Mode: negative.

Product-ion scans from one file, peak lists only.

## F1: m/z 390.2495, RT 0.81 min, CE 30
[(51.0806,49)|(61.9870,99)|(65.9671,68)|(66.0857,58)|(66.0991,69)|(102.0883,50)|(114.9786,57)|(157.0590,69)|(177.2149,57)|(209.2330,100)|(215.9036,57)|(276.1015,60)|(289.8089,61)|(300.3047,56)]

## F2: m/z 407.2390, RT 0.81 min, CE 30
[(61.9871,100)|(132.0790,10)|(218.8779,10)|(240.0309,8)|(287.7171,9)]

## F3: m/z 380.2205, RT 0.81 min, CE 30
[(55.0456,89)|(117.1483,95)|(167.2114,69)|(190.8398,81)|(209.2250,100)|(212.0946,83)|(268.7215,94)]

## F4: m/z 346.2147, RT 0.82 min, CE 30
[(70.9967,75)|(71.0742,74)|(71.0836,70)|(71.0884,98)|(74.0757,88)|(81.1166,69)|(87.0089,54)|(89.9737,50)|(106.8732,56)|(112.0462,65)|(121.9794,64)|(209.2318,100)|(229.1002,61)]

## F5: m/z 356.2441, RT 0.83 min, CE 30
[(59.9012,56)|(64.0308,56)|(66.0153,71)|(98.0942,53)|(115.8505,57)|(184.8013,60)|(209.2314,100)|(233.9614,57)|(243.9576,70)|(277.0895,55)]

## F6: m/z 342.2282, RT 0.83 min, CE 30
[(60.9466,10)|(98.8651,9)|(125.0958,30)|(143.1066,44)|(143.8303,8)|(149.8683,7)|(157.1221,32)|(168.0019,7)|(170.1168,11)|(172.0968,22)|(173.1169,20)|(184.0965,10)|(186.1126,100)|(200.1278,12)|(209.2312,10)|(214.1435,10)|(216.1232,25)|(342.2283,32)]

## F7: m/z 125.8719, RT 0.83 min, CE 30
[(52.7599,17)|(54.4051,17)|(68.1993,19)|(71.5863,16)|(71.6227,17)|(72.7244,19)|(98.3378,17)|(109.3199,16)|(125.8719,100)]

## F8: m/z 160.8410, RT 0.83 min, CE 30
[(53.0296,3)|(55.9553,3)|(68.9341,3)|(68.9706,3)|(73.0283,5)|(78.0152,4)|(116.9273,3)|(160.8411,100)]

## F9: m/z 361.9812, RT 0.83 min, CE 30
[(62.9174,57)|(62.9383,56)|(63.9383,60)|(68.9780,96)|(68.9852,67)|(69.0788,62)|(84.0984,70)|(131.9395,67)|(170.8561,66)|(184.0479,59)|(206.2404,62)|(209.2276,65)|(284.2952,74)|(315.9757,100)]

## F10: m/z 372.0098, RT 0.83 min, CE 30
[(61.9872,54)|(63.8831,53)|(67.9954,38)|(69.0465,37)|(69.0586,46)|(95.0030,36)|(118.9348,39)|(127.8727,40)|(159.1880,42)|(198.1423,38)|(209.2325,100)|(235.2865,46)|(326.0035,46)]

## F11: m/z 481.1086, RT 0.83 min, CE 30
[(54.9747,33)|(59.0536,44)|(68.8791,43)|(68.9649,39)|(70.0300,31)|(126.8795,100)|(157.8625,86)|(170.8702,54)|(239.8893,38)|(431.3170,35)|(469.5463,35)]

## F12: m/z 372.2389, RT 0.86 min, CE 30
[(54.0611,46)|(65.9281,51)|(65.9951,74)|(66.0516,63)|(144.0647,55)|(209.2255,62)|(212.2324,58)|(222.8496,66)|(290.2120,100)|(340.8398,64)|(353.3288,62)]

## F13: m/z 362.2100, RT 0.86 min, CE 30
[(111.0661,64)|(145.8738,55)|(209.2310,100)|(209.9588,70)|(228.0371,76)|(256.1714,60)|(272.0184,85)|(296.7350,66)]

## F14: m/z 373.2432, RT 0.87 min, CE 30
[(61.9871,100)|(62.9749,14)|(71.0501,15)|(71.0793,15)|(71.1029,12)|(94.0974,13)|(198.8456,13)|(247.7226,12)|(331.3782,15)|(359.1639,13)]

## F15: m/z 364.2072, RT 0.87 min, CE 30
[(54.8909,85)|(73.9561,82)|(143.9444,87)|(160.0203,95)|(166.0546,100)]

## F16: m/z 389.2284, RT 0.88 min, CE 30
[(61.9872,100)|(121.0145,10)|(137.0292,9)|(173.9007,11)|(204.8654,8)|(209.2319,11)|(315.9951,9)]

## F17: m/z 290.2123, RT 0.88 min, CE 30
[(58.0284,7)|(84.0443,9)|(105.9704,7)|(165.1274,11)|(179.1433,15)|(208.9550,7)|(209.2277,10)|(290.2122,100)]

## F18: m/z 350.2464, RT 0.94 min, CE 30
[(61.0779,68)|(115.0450,85)|(209.2265,100)|(210.2267,80)]

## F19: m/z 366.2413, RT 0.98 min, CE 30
[(51.9265,71)|(58.9594,73)|(74.9508,78)|(100.1131,82)|(154.8252,79)|(220.8463,85)|(222.0798,84)|(275.9201,100)|(282.2225,72)|(284.2471,79)|(312.8111,87)|(359.9094,73)]

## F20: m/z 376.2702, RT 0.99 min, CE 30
[(71.0057,41)|(71.0510,30)|(115.9895,30)|(119.9880,27)|(120.0011,29)|(131.0811,32)|(141.1272,40)|(170.1176,100)|(175.0854,27)|(209.2317,40)|(209.9605,28)|(333.3361,29)]

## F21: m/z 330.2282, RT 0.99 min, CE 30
[(59.0149,75)|(67.9261,86)|(74.9783,87)|(77.8913,67)|(91.9300,92)|(188.2107,84)|(196.1551,100)|(204.2104,75)|(242.2464,80)|(271.8369,82)]

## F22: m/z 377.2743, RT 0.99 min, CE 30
[(56.9029,75)|(59.0190,53)|(59.9486,55)|(61.9871,100)|(63.9946,59)|(78.0879,71)|(104.1253,60)|(176.1380,59)|(192.1983,60)|(278.7048,61)]

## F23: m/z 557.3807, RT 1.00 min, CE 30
[(61.9871,100)|(70.9786,77)|(70.9911,86)|(70.9960,95)|(86.0018,92)|(130.0885,80)|(183.1812,90)|(218.0772,83)|(235.0411,82)|(464.2346,82)]

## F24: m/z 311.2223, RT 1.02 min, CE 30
[(59.0127,33)|(96.0362,26)|(97.0371,27)|(102.1193,26)|(183.0110,69)|(189.8040,29)|(207.0530,28)|(291.1443,27)|(293.2119,84)|(311.2228,100)]

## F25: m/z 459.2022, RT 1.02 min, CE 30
[(55.9210,73)|(56.0690,72)|(67.9280,80)|(110.0367,81)|(111.8980,85)|(191.0170,83)|(203.9556,80)|(209.9827,92)|(229.1047,79)|(240.9191,92)|(246.8475,82)|(252.2508,100)|(364.3521,88)|(409.3961,99)]

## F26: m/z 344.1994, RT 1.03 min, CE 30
[(56.9441,56)|(61.0397,50)|(68.9539,56)|(69.0193,47)|(135.0299,50)|(153.8024,48)|(187.8877,51)|(209.2312,100)|(212.9443,49)]

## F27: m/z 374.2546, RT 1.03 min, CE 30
[(61.0344,83)|(65.9168,100)|(111.0436,70)|(116.0365,71)|(135.0136,84)|(152.0847,74)]

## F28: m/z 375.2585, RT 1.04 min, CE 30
[(51.9188,79)|(56.0386,80)|(139.1409,92)|(141.0821,100)|(209.2270,92)|(260.0015,77)|(350.3567,92)|(352.8154,90)]

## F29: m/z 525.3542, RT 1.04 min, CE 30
[(66.0757,99)|(157.1897,76)|(185.0433,98)|(257.8590,93)|(399.3109,100)]

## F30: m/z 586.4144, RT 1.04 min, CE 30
[(60.8878,21)|(61.9871,100)|(73.9377,22)|(75.9467,19)|(79.9560,22)|(100.9360,17)|(165.0487,23)|(209.2300,45)|(273.7345,20)|(277.1838,83)|(310.2495,21)|(331.1027,19)|(553.8622,23)]

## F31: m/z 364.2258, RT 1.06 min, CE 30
[(50.0238,33)|(96.9998,38)|(209.2289,100)|(231.7698,35)]

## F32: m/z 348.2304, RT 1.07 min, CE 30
[(70.9342,65)|(70.9702,52)|(118.1579,51)|(126.0177,47)|(170.0534,43)|(175.0505,47)|(209.2271,100)|(310.2980,47)]

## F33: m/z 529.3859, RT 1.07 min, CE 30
[(57.0085,56)|(61.9871,100)|(71.0750,66)|(74.0643,61)|(108.1305,59)]

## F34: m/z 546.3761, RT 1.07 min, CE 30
[(61.9871,100)|(66.0843,16)|(237.9259,16)|(379.7029,20)]

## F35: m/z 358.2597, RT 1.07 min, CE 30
[(50.9847,83)|(51.9938,73)|(65.9005,72)|(74.0661,96)|(107.0625,73)|(199.1458,76)|(325.2241,100)|(351.2832,81)]

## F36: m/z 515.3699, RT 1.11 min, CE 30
[(51.8954,88)|(59.0688,83)|(63.9982,92)|(68.8992,84)|(130.8234,100)|(141.8322,84)|(149.9730,85)|(184.1179,86)|(188.1473,99)|(202.0712,85)|(227.7364,88)|(274.1242,99)|(275.8763,85)|(277.7157,97)|(297.0129,85)|(490.0641,85)]

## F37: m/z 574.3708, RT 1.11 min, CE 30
[(52.9889,6)|(61.9871,100)|(66.8825,5)|(205.2131,7)|(280.1050,5)|(376.2538,6)|(401.4832,5)|(407.8038,5)]

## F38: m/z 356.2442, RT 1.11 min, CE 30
[(63.9620,85)|(64.0356,100)|(146.1023,91)|(175.0546,98)|(206.0986,91)]

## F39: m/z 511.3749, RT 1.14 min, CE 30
[(66.0905,96)|(105.9167,99)|(124.8916,91)|(210.2496,85)|(222.8081,100)|(420.9597,91)]

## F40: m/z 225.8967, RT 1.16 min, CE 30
[(67.0726,32)|(68.9667,26)|(80.9062,30)|(94.9782,26)|(122.8928,67)|(123.9005,41)|(141.9115,100)]
